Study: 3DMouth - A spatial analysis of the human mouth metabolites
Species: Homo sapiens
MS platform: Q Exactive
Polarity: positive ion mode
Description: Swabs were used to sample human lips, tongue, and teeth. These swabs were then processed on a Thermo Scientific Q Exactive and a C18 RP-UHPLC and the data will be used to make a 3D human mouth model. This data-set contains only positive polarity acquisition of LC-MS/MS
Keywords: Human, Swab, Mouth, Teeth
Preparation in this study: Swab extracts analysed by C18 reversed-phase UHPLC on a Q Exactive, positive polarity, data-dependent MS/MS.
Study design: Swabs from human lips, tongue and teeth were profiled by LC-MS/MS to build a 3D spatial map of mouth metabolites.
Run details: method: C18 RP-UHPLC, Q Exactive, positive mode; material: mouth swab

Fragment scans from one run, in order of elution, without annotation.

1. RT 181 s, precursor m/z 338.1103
very strong (above 50% of base peak)	338.1108
strong (20-50%)	199.0510
medium (5-20%)	173.1231
weak (below 5%)	189.7035

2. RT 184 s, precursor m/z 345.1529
very strong (above 50% of base peak)	345.1517
medium (5-20%)	123.0930, 155.0723, 173.0834, 202.1097
weak (below 5%)	102.0924, 173.0696, 173.1019, 228.8517, 250.9433

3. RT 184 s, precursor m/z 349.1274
very strong (above 50% of base peak)	349.1267
medium (5-20%)	173.0703
weak (below 5%)	90.9775, 98.0419, 123.1180, 161.0815, 199.0499, 202.1089

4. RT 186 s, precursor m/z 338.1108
very strong (above 50% of base peak)	338.1101
medium (5-20%)	199.0508
weak (below 5%)	113.0846, 123.1174, 137.9647, 200.0526, 202.1097, 202.1516

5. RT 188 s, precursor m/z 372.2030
very strong (above 50% of base peak)	151.0865
medium (5-20%)	140.0681, 152.0899, 179.0830, 327.1455
weak (below 5%)	106.0661, 123.0927, 307.6844, 328.1518

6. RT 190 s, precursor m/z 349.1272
very strong (above 50% of base peak)	349.1266
medium (5-20%)	173.0684
weak (below 5%)	174.0723, 199.0477

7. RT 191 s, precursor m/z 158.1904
very strong (above 50% of base peak)	125.0026, 158.1902
strong (20-50%)	97.0080, 106.9922, 128.9508, 135.9453, 146.9612, 153.9558
medium (5-20%)	90.9482, 125.9610

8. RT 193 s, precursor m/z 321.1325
very strong (above 50% of base peak)	173.0807, 217.1104, 321.1320
strong (20-50%)	155.0701
medium (5-20%)	87.0450, 110.0729, 111.0453, 199.0497, 202.1098, 261.1340

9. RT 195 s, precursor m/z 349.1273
very strong (above 50% of base peak)	349.1266
medium (5-20%)	173.0709
weak (below 5%)	87.0146, 90.9777, 100.1334, 111.0451, 202.1104, 217.1107, 305.1286, 331.3754

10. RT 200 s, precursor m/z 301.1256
very strong (above 50% of base peak)	301.1251
medium (5-20%)	194.9426, 212.9529
weak (below 5%)	81.0711, 138.0572, 246.1766, 269.7667

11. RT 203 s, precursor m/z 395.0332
very strong (above 50% of base peak)	367.0375, 385.0482
medium (5-20%)	368.0464, 370.0320, 386.0573
weak (below 5%)	132.1357, 140.0703, 272.7104, 306.0706, 387.0526

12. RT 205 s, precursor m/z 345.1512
very strong (above 50% of base peak)	345.1516
medium (5-20%)	151.0874, 155.0722, 173.0822, 232.9289
weak (below 5%)	112.8484, 115.8986, 123.1175, 202.1093, 217.1096

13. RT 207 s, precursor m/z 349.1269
very strong (above 50% of base peak)	349.1263
medium (5-20%)	173.0706
weak (below 5%)	90.9776, 154.0210, 155.0718, 189.0828, 191.2321, 279.2368

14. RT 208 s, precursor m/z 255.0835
very strong (above 50% of base peak)	140.0681, 232.9275, 255.0836
strong (20-50%)	84.9604, 176.9410, 204.9329, 250.9429
medium (5-20%)	158.9294, 194.9516, 222.9468

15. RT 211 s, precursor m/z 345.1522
very strong (above 50% of base peak)	345.1515
medium (5-20%)	151.0877, 155.0717, 173.0830, 217.1089, 232.9295, 250.9419
weak (below 5%)	111.0453, 140.0703, 190.7987

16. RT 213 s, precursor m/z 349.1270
very strong (above 50% of base peak)	349.1269
medium (5-20%)	173.0703
weak (below 5%)	83.1122, 90.9775, 211.2684, 222.9959, 282.9105

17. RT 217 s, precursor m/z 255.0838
very strong (above 50% of base peak)	140.0699, 232.9278, 250.9380, 255.0838
strong (20-50%)	84.9602, 158.9295, 176.9382, 204.9331, 222.9475
medium (5-20%)	194.9504

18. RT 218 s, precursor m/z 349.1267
very strong (above 50% of base peak)	349.1267
medium (5-20%)	90.9779, 173.0704
weak (below 5%)	114.0916, 121.8642, 129.0922, 151.0049, 157.8120

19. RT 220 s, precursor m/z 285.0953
very strong (above 50% of base peak)	285.0991
medium (5-20%)	101.0605, 111.8844, 184.2069, 239.0921
weak (below 5%)	84.9607, 113.0191, 137.8373

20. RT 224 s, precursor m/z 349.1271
very strong (above 50% of base peak)	349.1266
medium (5-20%)	90.9778, 155.0713, 173.0706
weak (below 5%)	156.8426, 176.9005, 187.0552, 197.0014, 228.7480, 282.7567

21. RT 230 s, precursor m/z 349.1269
very strong (above 50% of base peak)	349.1265
medium (5-20%)	90.9779, 173.0705
weak (below 5%)	82.8981, 90.9728, 155.0718, 202.1095, 224.7661, 247.9276, 268.1173

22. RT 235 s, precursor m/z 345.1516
very strong (above 50% of base peak)	345.1519
strong (20-50%)	155.0723
medium (5-20%)	173.0828, 202.1093, 250.9416
weak (below 5%)	81.1110, 111.0456, 151.0887

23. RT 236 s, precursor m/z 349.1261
very strong (above 50% of base peak)	349.1266
medium (5-20%)	90.9779, 173.0700
weak (below 5%)	282.9066

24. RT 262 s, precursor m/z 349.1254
very strong (above 50% of base peak)	349.1267
medium (5-20%)	90.9779, 173.0703
weak (below 5%)	85.9378, 107.9677, 155.0715, 156.9297, 243.7573, 345.4110

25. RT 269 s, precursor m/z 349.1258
very strong (above 50% of base peak)	349.1263
medium (5-20%)	90.9780, 173.0706
weak (below 5%)	282.9096, 318.1073

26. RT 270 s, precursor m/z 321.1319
very strong (above 50% of base peak)	155.0701, 173.0807, 217.1104, 321.1313
strong (20-50%)	111.0455
medium (5-20%)	129.0560, 165.9920, 177.0836, 226.9894
weak (below 5%)	105.0095

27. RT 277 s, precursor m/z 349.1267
very strong (above 50% of base peak)	349.1269
strong (20-50%)	90.9780, 113.0602
medium (5-20%)	173.0711
weak (below 5%)	85.0560, 90.9918, 129.9631, 155.0708, 232.9309

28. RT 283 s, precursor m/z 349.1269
very strong (above 50% of base peak)	349.1264
strong (20-50%)	90.9781
medium (5-20%)	173.0707
weak (below 5%)	282.9109, 301.9587

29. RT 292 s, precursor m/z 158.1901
very strong (above 50% of base peak)	125.0025, 128.9507, 146.9612, 158.1902
strong (20-50%)	97.0079, 106.9922, 125.9626, 135.9453, 153.9560
medium (5-20%)	113.9651

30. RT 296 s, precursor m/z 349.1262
very strong (above 50% of base peak)	349.1269
strong (20-50%)	90.9772
medium (5-20%)	173.0703
weak (below 5%)	79.9272, 205.1036

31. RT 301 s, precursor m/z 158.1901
very strong (above 50% of base peak)	125.0025, 128.9508, 146.9612, 158.1902
strong (20-50%)	97.0080, 106.9922, 125.9610, 135.9453, 153.9578
medium (5-20%)	90.9481

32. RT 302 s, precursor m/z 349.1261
very strong (above 50% of base peak)	349.1263
strong (20-50%)	90.9772
medium (5-20%)	173.0698
weak (below 5%)	90.9730, 94.0945, 127.8951, 166.1563, 226.0264, 282.9093, 342.1868

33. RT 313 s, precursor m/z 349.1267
very strong (above 50% of base peak)	349.1261
medium (5-20%)	90.9780, 173.0708
weak (below 5%)	136.0602, 214.8009, 229.2082, 232.9318, 282.8802, 282.9084

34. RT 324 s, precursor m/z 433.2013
very strong (above 50% of base peak)	119.0856, 155.0701
strong (20-50%)	135.0803, 173.0807, 433.2063
medium (5-20%)	83.0496, 111.0443, 120.0889, 156.0735, 217.1067

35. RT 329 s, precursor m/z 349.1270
very strong (above 50% of base peak)	349.1263
medium (5-20%)	90.9778, 135.0818, 173.0710
weak (below 5%)	127.8475, 139.9675, 155.0717, 282.9068, 296.8342, 305.3699

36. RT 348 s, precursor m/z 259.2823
very strong (above 50% of base peak)	259.2820
strong (20-50%)	155.0722
medium (5-20%)	111.0443, 129.0560, 149.0233, 173.0806, 240.2683, 241.2757
weak (below 5%)	87.0448, 114.0926

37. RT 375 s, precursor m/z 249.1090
very strong (above 50% of base peak)	81.0710, 111.0452, 115.0764, 161.0819, 193.0632, 226.9557
strong (20-50%)	124.0884, 129.0556, 173.0822, 193.1245

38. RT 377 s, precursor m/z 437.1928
very strong (above 50% of base peak)	437.1929
strong (20-50%)	200.2375
medium (5-20%)	140.0691, 201.2430
weak (below 5%)	155.0721, 296.2068

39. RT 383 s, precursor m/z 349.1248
very strong (above 50% of base peak)	349.1268
strong (20-50%)	327.1840
medium (5-20%)	90.9780, 173.0706, 309.1734
weak (below 5%)	89.0608, 97.0581, 133.0872, 156.8372, 345.2013

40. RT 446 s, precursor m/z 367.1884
very strong (above 50% of base peak)	116.9721, 173.0130, 174.9903, 177.0079, 189.0054, 303.1462, 321.1562
strong (20-50%)	151.0885, 323.1528, 339.1676

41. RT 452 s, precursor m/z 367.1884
very strong (above 50% of base peak)	173.0106, 174.9924, 189.0056, 303.1466, 321.1570
strong (20-50%)	116.9721, 158.9971, 177.0054, 305.1474, 339.1668

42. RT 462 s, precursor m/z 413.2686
very strong (above 50% of base peak)	119.0856
strong (20-50%)	313.2044
medium (5-20%)	240.2720, 300.2930, 301.1410, 331.2213
weak (below 5%)	171.0064, 339.2268, 376.3222, 386.4341

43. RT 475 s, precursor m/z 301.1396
very strong (above 50% of base peak)	85.1021, 89.0609, 95.0867, 106.0873, 165.2127, 183.8572, 187.2272, 256.2296, 284.2980

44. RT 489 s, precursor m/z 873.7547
very strong (above 50% of base peak)	200.2370
medium (5-20%)	201.2404, 270.3153
weak (below 5%)	271.3183

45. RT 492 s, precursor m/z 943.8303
very strong (above 50% of base peak)	270.3151
strong (20-50%)	200.2370
medium (5-20%)	271.3185
weak (below 5%)	201.2441, 270.2754

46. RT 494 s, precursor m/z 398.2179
very strong (above 50% of base peak)	175.0083, 176.9877, 179.0033, 191.0008, 333.1793, 334.1753, 335.1706, 351.1837
strong (20-50%)	118.9675, 352.1871

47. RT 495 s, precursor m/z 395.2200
very strong (above 50% of base peak)	173.0106, 174.9923, 189.0055, 331.1772, 349.1878
strong (20-50%)	116.9734, 158.9950, 177.0079, 203.0209, 333.1729

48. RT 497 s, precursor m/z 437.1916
very strong (above 50% of base peak)	200.2370, 437.1929
strong (20-50%)	89.0602, 201.2404, 331.1772, 333.1723, 349.1884, 351.1844
medium (5-20%)	174.9921, 189.0056

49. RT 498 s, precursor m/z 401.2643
very strong (above 50% of base peak)	90.9771, 355.2578
strong (20-50%)	356.2607
medium (5-20%)	103.0767, 123.9657, 339.2918
weak (below 5%)	95.0868, 121.9677, 129.0195, 355.1919

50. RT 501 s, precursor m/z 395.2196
very strong (above 50% of base peak)	173.0106, 174.9922, 189.0054, 331.1772, 349.1880
strong (20-50%)	116.9721, 158.9950, 177.0080, 333.1732, 367.1980

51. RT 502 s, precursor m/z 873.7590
very strong (above 50% of base peak)	200.2370
medium (5-20%)	201.2434, 270.3146
weak (below 5%)	103.0766, 200.2104

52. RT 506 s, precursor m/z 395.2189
very strong (above 50% of base peak)	111.0819, 173.0106, 174.9923, 189.0054, 331.1773, 349.1881
strong (20-50%)	116.9721, 177.0057, 332.1802, 333.1797

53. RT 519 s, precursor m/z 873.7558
very strong (above 50% of base peak)	200.2371
medium (5-20%)	201.2406, 270.3149
weak (below 5%)	103.0761, 271.3228

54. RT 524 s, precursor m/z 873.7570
very strong (above 50% of base peak)	200.2370
medium (5-20%)	201.2404, 270.3150
weak (below 5%)	103.0756, 271.3182

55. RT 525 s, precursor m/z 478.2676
very strong (above 50% of base peak)	98.9845
strong (20-50%)	433.2133
medium (5-20%)	155.0711, 173.0826, 200.2386, 403.9722
weak (below 5%)	130.1496, 169.8365

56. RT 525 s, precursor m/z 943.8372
very strong (above 50% of base peak)	270.3152
strong (20-50%)	200.2370
medium (5-20%)	103.0757, 271.3187
weak (below 5%)	201.2434, 270.2755

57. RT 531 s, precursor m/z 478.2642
very strong (above 50% of base peak)	98.9844
strong (20-50%)	155.0722, 433.2143
medium (5-20%)	200.2396, 242.2858
weak (below 5%)	155.0605, 204.2576, 217.9506, 303.3664, 412.2611

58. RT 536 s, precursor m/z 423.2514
very strong (above 50% of base peak)	174.9922, 189.0055, 359.2085, 377.2194
strong (20-50%)	173.0106, 177.0080, 203.0210, 341.1983, 360.2118, 361.2041

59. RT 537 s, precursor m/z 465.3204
very strong (above 50% of base peak)	361.2115, 465.3161
strong (20-50%)	200.2374, 359.2159, 360.2115, 377.2254, 379.2154, 419.3210
medium (5-20%)	174.9922, 191.0038

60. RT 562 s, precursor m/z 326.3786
very strong (above 50% of base peak)	90.9771, 151.0866
strong (20-50%)	214.2525
medium (5-20%)	102.1289, 158.9662, 215.2584, 261.8990
weak (below 5%)	123.0928, 152.0915, 263.8953
